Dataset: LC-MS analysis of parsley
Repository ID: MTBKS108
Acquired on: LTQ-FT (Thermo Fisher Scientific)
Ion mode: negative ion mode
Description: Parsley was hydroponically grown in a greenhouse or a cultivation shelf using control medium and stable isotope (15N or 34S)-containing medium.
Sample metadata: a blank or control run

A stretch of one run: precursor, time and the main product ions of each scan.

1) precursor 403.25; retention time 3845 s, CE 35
  261.43[5%]
  289.10[6%]
  293.04[6%]
  297.46[8%]
  301.43[3%]
  303.29[4%]
  307.19[8%]
  311.09[6%]
  323.24[8%]
  331.28[9%]
  339.31[57%]
  343.39[5%]
  356.60[17%]
  357.26[100%]
  358.15[12%]
  359.19[15%]
  360.29[9%]
  367.22[17%]
  368.10[5%]
  383.20[4%]
  384.22[7%]
  385.34[49%]

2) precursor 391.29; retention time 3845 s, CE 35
  142.84[3%]
  149.00[2%]
  171.28[3%]
  185.07[3%]
  222.23[4%]
  255.19[3%]
  261.35[3%]
  275.21[2%]
  295.04[11%]
  303.22[3%]
  327.24[14%]
  331.50[3%]
  341.30[4%]
  345.20[100%]
  355.05[10%]
  356.15[3%]
  357.45[6%]
  372.53[3%]
  373.24[30%]

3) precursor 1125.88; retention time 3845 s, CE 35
  951.31[100%]
  1056.96[60%]
  1105.72[67%]
  1107.13[54%]
  1126.18[33%]

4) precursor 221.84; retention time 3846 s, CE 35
  175.17[2%]
  176.41[5%]
  177.04[3%]
  178.05[7%]
  180.19[2%]
  193.96[3%]
  203.86[100%]
  205.18[7%]
  206.05[13%]
  221.90[12%]

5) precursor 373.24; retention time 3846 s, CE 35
  216.28[2%]
  273.49[2%]
  283.17[3%]
  285.46[6%]
  293.41[5%]
  301.50[5%]
  305.23[4%]
  309.34[3%]
  311.10[9%]
  315.42[4%]
  319.41[3%]
  327.04[21%]
  329.17[7%]
  337.29[17%]
  339.48[4%]
  355.25[100%]
  357.41[4%]
  358.85[2%]

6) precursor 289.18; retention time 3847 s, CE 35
  271.24[100%]
  273.29[3%]

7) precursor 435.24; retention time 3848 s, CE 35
  225.45[9%]
  263.25[9%]
  277.39[23%]
  285.33[26%]
  315.88[10%]
  319.49[9%]
  321.21[19%]
  335.19[8%]
  339.42[71%]
  348.90[17%]
  353.36[12%]
  361.48[14%]
  368.27[32%]
  374.31[11%]
  378.04[16%]
  389.11[62%]
  390.43[18%]
  391.62[21%]
  398.08[11%]
  398.78[25%]
  416.86[88%]
  417.68[100%]

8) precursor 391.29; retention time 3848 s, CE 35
  227.23[5%]
  229.20[3%]
  249.01[3%]
  261.43[3%]
  323.05[4%]
  327.44[16%]
  337.06[3%]
  345.19[100%]
  347.28[11%]
  349.08[4%]
  355.20[11%]
  356.20[5%]
  363.07[2%]
  373.10[38%]
  374.09[5%]
  375.63[2%]

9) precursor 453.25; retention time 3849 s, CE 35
  200.84[10%]
  385.31[6%]
  389.44[9%]
  407.41[100%]
  408.09[4%]
  409.07[3%]
  409.78[4%]
  416.22[5%]
  417.31[11%]
  435.27[13%]
  438.28[2%]

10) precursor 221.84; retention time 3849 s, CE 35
  81.05[3%]
  127.13[3%]
  177.02[10%]
  177.92[13%]
  185.89[2%]
  193.02[7%]
  201.30[3%]
  203.78[100%]
  205.25[21%]
  221.93[7%]

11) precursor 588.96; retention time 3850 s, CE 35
  280.93[3%]
  331.08[2%]
  481.05[100%]
  570.26[4%]
  571.06[7%]

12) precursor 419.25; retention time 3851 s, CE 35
  164.60[3%]
  215.29[3%]
  239.15[3%]
  279.49[6%]
  337.42[11%]
  345.18[6%]
  346.01[4%]
  355.24[51%]
  361.06[3%]
  373.21[100%]
  375.72[4%]
  376.52[5%]
  383.41[7%]
  384.35[16%]
  388.28[7%]
  391.24[11%]
  396.58[14%]
  398.95[6%]
  401.06[24%]
  401.87[6%]
  412.09[3%]
  413.13[7%]

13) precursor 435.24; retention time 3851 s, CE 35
  180.02[18%]
  231.22[12%]
  245.06[8%]
  277.28[12%]
  299.02[15%]
  314.80[21%]
  321.26[16%]
  335.25[14%]
  337.35[8%]
  353.45[27%]
  372.20[10%]
  373.36[10%]
  389.20[100%]
  391.30[31%]
  392.04[11%]
  397.44[13%]
  400.16[8%]
  417.26[45%]
  418.06[34%]
  420.18[10%]
  425.00[11%]
  425.88[17%]

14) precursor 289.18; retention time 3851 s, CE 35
  271.19[100%]
  273.22[4%]

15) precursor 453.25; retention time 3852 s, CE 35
  200.92[9%]
  201.65[4%]
  295.28[2%]
  305.25[4%]
  317.00[3%]
  351.12[3%]
  368.22[3%]
  380.27[3%]
  394.82[5%]
  405.98[6%]
  407.37[100%]
  409.81[13%]
  415.31[2%]
  417.32[10%]
  434.68[9%]
  435.53[8%]

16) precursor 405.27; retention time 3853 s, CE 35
  273.24[2%]
  341.39[27%]
  357.40[3%]
  359.21[100%]
  361.03[3%]
  387.26[9%]
  390.98[2%]

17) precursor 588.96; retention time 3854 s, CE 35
  219.23[2%]
  331.20[4%]
  481.14[100%]
  542.72[5%]
  570.45[4%]

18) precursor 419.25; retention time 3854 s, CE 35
  149.09[3%]
  199.23[5%]
  214.99[5%]
  217.06[3%]
  259.30[10%]
  289.21[5%]
  305.19[4%]
  321.26[4%]
  322.86[4%]
  328.93[4%]
  337.29[12%]
  354.67[10%]
  355.43[78%]
  373.15[100%]
  375.26[33%]
  376.22[5%]
  382.96[10%]
  384.13[4%]
  391.61[4%]
  400.68[30%]
  401.62[7%]
  413.29[3%]

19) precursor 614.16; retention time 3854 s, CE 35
  179.87[27%]
  284.10[70%]
  308.30[13%]
  434.20[43%]
  440.24[34%]
  478.24[43%]
  509.28[22%]
  514.50[32%]
  518.08[30%]
  528.18[90%]
  545.89[74%]
  547.04[15%]
  551.34[100%]
  555.57[53%]
  566.99[12%]
  568.46[48%]
  569.75[23%]
  571.09[15%]
  578.13[16%]
  578.80[92%]
  595.55[96%]

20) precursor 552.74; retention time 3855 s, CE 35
  201.63[4%]
  203.73[18%]
  219.90[10%]
  221.96[45%]
  368.92[3%]
  395.22[3%]
  454.46[6%]
  456.35[100%]
  457.43[23%]
  462.83[6%]
  506.29[8%]
  506.96[10%]
  507.98[3%]
  509.03[6%]
  514.16[14%]
  516.14[13%]
  524.44[3%]
  535.29[5%]
  537.88[3%]

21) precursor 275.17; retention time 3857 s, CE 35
  257.17[100%]

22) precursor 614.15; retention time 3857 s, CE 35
  259.23[20%]
  304.69[9%]
  310.99[17%]
  329.25[14%]
  342.10[10%]
  404.21[28%]
  456.40[26%]
  483.56[21%]
  498.48[21%]
  500.89[15%]
  511.93[34%]
  527.43[62%]
  545.86[12%]
  567.53[67%]
  568.27[49%]
  570.16[10%]
  577.37[48%]
  579.12[25%]
  592.91[9%]
  595.81[100%]
  596.94[35%]
  613.92[27%]

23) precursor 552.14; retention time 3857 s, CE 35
  204.06[4%]
  219.91[3%]
  221.78[60%]
  225.31[3%]
  248.90[4%]
  336.60[6%]
  352.03[6%]
  371.21[7%]
  402.81[5%]
  432.05[5%]
  445.29[5%]
  454.44[10%]
  455.63[12%]
  456.31[100%]
  467.63[4%]
  484.04[7%]
  506.32[17%]
  511.32[4%]
  514.17[28%]
  515.26[6%]
  516.28[31%]
  534.27[5%]

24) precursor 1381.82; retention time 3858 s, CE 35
  1350.64[100%]
  1373.28[86%]

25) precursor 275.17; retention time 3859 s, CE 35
  257.16[100%]
  259.29[2%]

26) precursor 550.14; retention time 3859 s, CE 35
  199.77[2%]
  201.97[10%]
  219.83[74%]
  454.27[100%]
  458.08[3%]
  477.53[6%]
  482.27[5%]
  503.41[5%]
  504.71[2%]
  510.85[2%]
  512.21[10%]
  514.15[41%]
  522.58[3%]
  529.87[6%]
  532.50[5%]
  535.83[3%]
  543.08[6%]

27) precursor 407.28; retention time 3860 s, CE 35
  117.01[2%]
  229.42[2%]
  293.14[20%]
  293.85[2%]
  311.03[100%]
  311.97[3%]
  313.15[2%]
  316.63[3%]
  329.41[6%]
  338.75[2%]
  339.81[3%]
  343.26[32%]
  361.26[70%]
  364.02[2%]
  370.11[2%]
  371.03[6%]
  378.93[7%]
  388.65[5%]
  389.27[67%]
  390.11[9%]
  398.57[3%]
  407.22[2%]

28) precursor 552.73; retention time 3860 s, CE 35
  203.97[10%]
  219.82[3%]
  221.87[66%]
  254.10[5%]
  381.03[3%]
  407.18[4%]
  454.24[4%]
  455.49[11%]
  456.26[100%]
  457.31[11%]
  477.63[5%]
  496.54[6%]
  506.25[12%]
  506.96[4%]
  509.36[3%]
  510.29[4%]
  514.41[25%]
  516.38[27%]
  517.48[6%]
  534.30[5%]
  535.58[10%]
  553.12[2%]

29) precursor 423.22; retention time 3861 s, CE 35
  279.40[9%]
  287.07[6%]
  292.91[15%]
  309.04[6%]
  329.29[6%]
  341.38[11%]
  355.14[9%]
  359.02[54%]
  360.36[11%]
  365.14[14%]
  377.20[66%]
  379.13[33%]
  379.96[11%]
  382.16[8%]
  384.96[19%]
  386.80[75%]
  388.06[44%]
  396.44[6%]
  403.08[8%]
  405.22[100%]
  406.04[6%]
  413.36[7%]

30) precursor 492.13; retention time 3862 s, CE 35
  406.82[2%]
  445.40[19%]
  446.19[7%]
  454.34[34%]
  455.26[35%]
  456.25[100%]
  473.29[4%]

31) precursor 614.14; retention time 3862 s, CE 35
  261.21[7%]
  270.03[13%]
  384.13[25%]
  429.36[26%]
  464.17[20%]
  483.45[33%]
  513.47[15%]
  518.28[20%]
  526.44[22%]
  529.51[53%]
  533.83[15%]
  550.93[19%]
  568.11[88%]
  568.93[49%]
  570.34[20%]
  571.25[24%]
  586.42[12%]
  593.73[11%]
  595.61[100%]
  596.21[7%]
  597.21[26%]

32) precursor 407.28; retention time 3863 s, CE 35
  292.91[10%]
  294.06[3%]
  299.54[5%]
  307.22[2%]
  310.97[100%]
  311.98[8%]
  343.21[24%]
  345.41[4%]
  353.31[4%]
  359.98[2%]
  361.30[62%]
  369.83[7%]
  370.94[11%]
  379.20[3%]
  389.23[63%]
  390.18[17%]

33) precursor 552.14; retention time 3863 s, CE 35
  166.14[3%]
  203.84[32%]
  219.92[16%]
  221.97[64%]
  248.15[2%]
  312.14[3%]
  358.38[3%]
  408.25[5%]
  436.03[11%]
  455.22[4%]
  456.25[100%]
  466.28[6%]
  480.46[3%]
  500.53[10%]
  505.95[10%]
  507.31[4%]
  508.50[8%]
  514.05[18%]
  516.03[22%]
  531.49[6%]
  533.74[9%]
  534.91[3%]

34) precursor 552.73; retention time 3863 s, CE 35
  203.80[4%]
  204.89[5%]
  219.88[10%]
  220.73[11%]
  221.91[45%]
  223.07[3%]
  270.98[3%]
  311.19[4%]
  340.14[4%]
  445.26[10%]
  456.34[100%]
  457.45[6%]
  481.32[3%]
  488.34[4%]
  509.47[4%]
  514.30[7%]
  515.62[8%]
  516.39[11%]
  517.34[4%]
  534.19[11%]
  538.48[4%]
  544.83[8%]

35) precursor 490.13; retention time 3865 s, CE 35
  443.17[3%]
  444.22[6%]
  454.32[100%]

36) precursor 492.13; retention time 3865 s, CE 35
  445.41[22%]
  446.40[6%]
  454.26[36%]
  455.30[19%]
  456.32[100%]
  474.14[5%]

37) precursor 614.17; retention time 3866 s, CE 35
  278.18[20%]
  288.29[6%]
  309.36[16%]
  314.05[8%]
  444.69[27%]
  465.25[8%]
  499.33[28%]
  515.12[12%]
  529.94[12%]
  540.03[9%]
  544.79[23%]
  552.03[28%]
  554.14[11%]
  556.81[22%]
  567.13[23%]
  568.16[55%]
  569.40[49%]
  577.92[100%]
  587.47[16%]
  596.09[65%]
  596.80[23%]
  605.30[39%]

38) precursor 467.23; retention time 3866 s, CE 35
  157.06[11%]
  281.08[12%]
  317.31[5%]
  321.72[4%]
  371.19[7%]
  382.87[3%]
  398.66[9%]
  403.34[24%]
  407.19[16%]
  408.95[5%]
  420.61[27%]
  421.62[9%]
  422.71[16%]
  423.92[3%]
  431.44[20%]
  439.24[11%]
  442.28[3%]
  443.83[6%]
  449.38[49%]
  452.27[5%]
  457.91[100%]

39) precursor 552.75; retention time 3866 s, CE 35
  201.67[3%]
  203.77[11%]
  219.85[8%]
  221.12[6%]
  221.93[42%]
  374.16[7%]
  405.10[6%]
  448.49[3%]
  456.10[100%]
  457.20[8%]
  481.55[3%]
  499.20[4%]
  506.68[7%]
  514.23[10%]
  515.30[5%]
  516.07[16%]
  516.93[13%]
  534.49[11%]
  535.30[2%]
  537.54[2%]
  552.37[4%]
  553.10[4%]

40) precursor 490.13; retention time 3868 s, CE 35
  452.30[2%]
  454.35[100%]
  455.45[2%]
  471.66[2%]

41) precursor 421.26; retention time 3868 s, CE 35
  135.29[5%]
  166.97[6%]
  255.41[5%]
  261.81[4%]
  307.42[7%]
  325.23[35%]
  339.52[5%]
  341.25[8%]
  343.33[7%]
  353.14[8%]
  357.29[100%]
  357.90[5%]
  367.54[13%]
  373.22[9%]
  375.15[69%]
  376.87[9%]
  377.47[10%]
  385.29[28%]
  386.20[12%]
  393.89[6%]
  403.31[24%]
  412.34[7%]

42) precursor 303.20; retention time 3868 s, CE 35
  285.30[100%]

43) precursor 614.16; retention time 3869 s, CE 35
  246.77[7%]
  395.32[19%]
  442.97[20%]
  512.70[15%]
  545.80[13%]
  567.30[12%]
  570.62[100%]
  592.55[24%]
  593.64[7%]
  594.53[41%]
  595.55[52%]
  598.05[18%]
  614.08[34%]

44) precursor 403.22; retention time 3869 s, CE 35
  159.12[4%]
  205.09[4%]
  256.79[6%]
  261.22[4%]
  273.32[6%]
  289.09[2%]
  290.04[8%]
  310.91[5%]
  317.24[6%]
  319.14[10%]
  339.37[71%]
  341.25[4%]
  355.35[6%]
  357.27[100%]
  358.77[12%]
  359.99[3%]
  367.17[6%]
  368.09[3%]
  369.26[5%]
  375.57[4%]
  385.11[27%]
  393.47[3%]

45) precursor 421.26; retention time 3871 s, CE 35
  164.95[6%]
  166.91[5%]
  197.17[5%]
  239.33[3%]
  321.38[8%]
  325.39[29%]
  337.28[5%]
  339.23[32%]
  341.07[18%]
  345.22[20%]
  352.87[23%]
  357.30[100%]
  361.25[12%]
  362.91[5%]
  375.22[85%]
  377.12[9%]
  384.90[13%]
  386.34[12%]
  392.22[14%]
  402.88[21%]
  403.55[29%]
  412.25[6%]

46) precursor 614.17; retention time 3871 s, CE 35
  197.71[29%]
  369.14[23%]
  398.11[37%]
  456.35[9%]
  529.87[28%]
  540.04[17%]
  546.30[8%]
  555.88[11%]
  563.65[16%]
  567.11[14%]
  568.29[26%]
  577.89[36%]
  582.43[13%]
  594.89[100%]
  596.25[37%]

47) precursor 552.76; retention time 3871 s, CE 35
  203.96[24%]
  219.86[7%]
  221.78[67%]
  223.09[5%]
  254.06[5%]
  335.30[4%]
  403.28[3%]
  441.76[4%]
  454.21[10%]
  456.27[100%]
  457.38[28%]
  463.31[4%]
  465.01[3%]
  469.10[5%]
  484.66[11%]
  506.14[5%]
  507.49[6%]
  514.22[9%]
  516.23[38%]
  517.47[10%]
  534.38[6%]
  535.12[5%]

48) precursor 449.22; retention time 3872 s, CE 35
  173.00[6%]
  223.33[7%]
  231.10[5%]
  243.34[17%]
  281.40[11%]
  353.12[7%]
  385.44[12%]
  387.07[23%]
  389.17[6%]
  403.15[100%]
  403.99[14%]
  405.19[45%]
  407.28[17%]
  411.06[14%]
  412.16[52%]
  413.10[34%]
  414.33[15%]
  417.65[10%]
  420.35[11%]
  431.29[46%]
  432.14[12%]
  433.29[12%]

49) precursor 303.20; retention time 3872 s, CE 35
  258.97[2%]
  285.30[100%]

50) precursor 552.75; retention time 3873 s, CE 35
  203.97[8%]
  219.84[10%]
  221.86[67%]
  244.10[4%]
  251.44[6%]
  405.32[6%]
  407.21[4%]
  416.91[3%]
  454.28[8%]
  456.26[100%]
  457.62[5%]
  464.10[5%]
  506.05[8%]
  507.23[24%]
  508.21[6%]
  514.14[22%]
  515.57[10%]
  516.28[16%]
  517.57[3%]
  534.16[17%]
  535.09[4%]
  544.42[4%]

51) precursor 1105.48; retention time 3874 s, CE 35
  1015.26[21%]
  1057.86[18%]
  1065.55[15%]
  1078.30[88%]
  1080.27[54%]
  1086.14[100%]
  1096.51[23%]

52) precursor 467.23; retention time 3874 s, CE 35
  233.23[15%]
  278.94[10%]
  299.22[14%]
  319.16[7%]
  348.76[12%]
  368.47[8%]
  379.94[6%]
  399.05[11%]
  405.17[13%]
  408.81[9%]
  415.24[9%]
  420.82[100%]
  421.53[27%]
  423.15[8%]
  423.84[10%]
  430.38[7%]
  431.17[12%]
  437.24[7%]
  449.12[47%]
  450.36[16%]
  459.48[12%]
  461.17[6%]

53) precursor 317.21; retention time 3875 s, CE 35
  255.25[3%]
  299.28[100%]
  299.91[3%]
  301.17[4%]

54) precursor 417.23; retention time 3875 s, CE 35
  162.74[4%]
  188.36[3%]
  217.04[3%]
  268.26[3%]
  281.36[3%]
  287.22[5%]
  291.16[3%]
  297.25[2%]
  323.49[2%]
  326.77[3%]
  348.42[8%]
  353.27[100%]
  355.20[7%]
  371.08[46%]
  372.98[3%]
  378.97[9%]
  381.23[19%]
  394.12[3%]
  399.00[50%]
  400.27[2%]
  407.90[3%]

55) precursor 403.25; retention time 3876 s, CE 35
  247.14[3%]
  249.17[4%]
  267.18[4%]
  271.32[4%]
  273.38[5%]
  289.07[3%]
  311.08[4%]
  317.65[4%]
  320.38[3%]
  339.33[25%]
  355.09[3%]
  356.68[6%]
  357.31[100%]
  358.07[5%]
  359.19[8%]
  366.91[9%]
  374.85[4%]
  376.12[3%]
  385.25[22%]
  386.05[3%]
  387.48[4%]
  395.01[3%]

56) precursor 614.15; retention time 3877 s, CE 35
  299.28[10%]
  359.22[27%]
  456.35[7%]
  483.51[44%]
  486.33[38%]
  517.36[10%]
  518.43[41%]
  542.25[33%]
  550.04[47%]
  555.98[100%]
  567.47[79%]
  568.11[63%]
  569.95[29%]
  573.00[42%]
  578.20[23%]
  584.23[32%]
  596.09[53%]
  597.02[28%]

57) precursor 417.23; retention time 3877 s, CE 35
  228.14[6%]
  259.52[2%]
  287.26[4%]
  327.50[4%]
  335.15[8%]
  335.80[7%]
  339.28[3%]
  343.14[4%]
  345.69[2%]
  353.35[100%]
  371.09[98%]
  373.07[5%]
  373.88[6%]
  380.19[3%]
  382.06[5%]
  383.30[4%]
  399.13[25%]
  400.04[13%]
  401.21[2%]
  402.28[2%]
  407.62[2%]
  410.21[6%]

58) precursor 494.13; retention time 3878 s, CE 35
  243.11[2%]
  394.04[3%]
  398.31[5%]
  409.02[5%]
  419.59[2%]
  432.25[2%]
  447.23[6%]
  448.04[9%]
  455.31[27%]
  456.25[100%]
  457.26[38%]
  458.24[46%]
  475.96[10%]
  477.03[5%]
  485.16[8%]

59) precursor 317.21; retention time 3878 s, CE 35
  271.09[2%]
  283.27[2%]
  299.26[100%]
  301.05[3%]

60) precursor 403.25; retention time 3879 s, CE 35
  233.44[7%]
  266.89[4%]
  275.15[3%]
  289.08[4%]
  303.43[16%]
  306.86[9%]
  311.25[3%]
  321.40[3%]
  328.90[5%]
  331.12[5%]
  339.35[71%]
  343.36[3%]
  353.38[10%]
  357.06[100%]
  358.00[7%]
  359.20[12%]
  367.27[26%]
  368.15[4%]
  369.05[9%]
  375.29[5%]
  385.18[44%]
  397.49[4%]

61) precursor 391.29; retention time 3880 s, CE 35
  249.39[3%]
  270.21[2%]
  280.97[3%]
  297.28[3%]
  310.77[3%]
  323.04[2%]
  327.42[23%]
  333.39[3%]
  337.20[3%]
  345.24[100%]
  346.37[3%]
  349.03[4%]
  355.16[6%]
  355.90[2%]
  371.04[3%]
  373.25[27%]
  373.89[4%]
  388.98[4%]

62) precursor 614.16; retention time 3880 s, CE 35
  266.11[26%]
  394.17[69%]
  401.91[28%]
  466.70[99%]
  483.23[10%]
  486.52[16%]
  495.69[84%]
  518.06[72%]
  547.46[35%]
  552.28[12%]
  567.57[44%]
  569.81[46%]
  575.32[14%]
  577.81[7%]
  578.54[49%]
  594.04[16%]
  596.07[100%]
  596.87[11%]
  604.79[74%]
  611.58[17%]

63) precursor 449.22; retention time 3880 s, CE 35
  249.33[15%]
  309.29[22%]
  321.95[13%]
  323.08[21%]
  349.26[15%]
  365.13[25%]
  374.97[50%]
  376.19[18%]
  381.21[40%]
  387.40[21%]
  390.43[13%]
  392.97[24%]
  403.13[39%]
  404.13[23%]
  405.14[44%]
  407.35[27%]
  411.93[48%]
  413.39[25%]
  414.40[33%]
  419.75[14%]
  431.09[60%]
  432.12[100%]
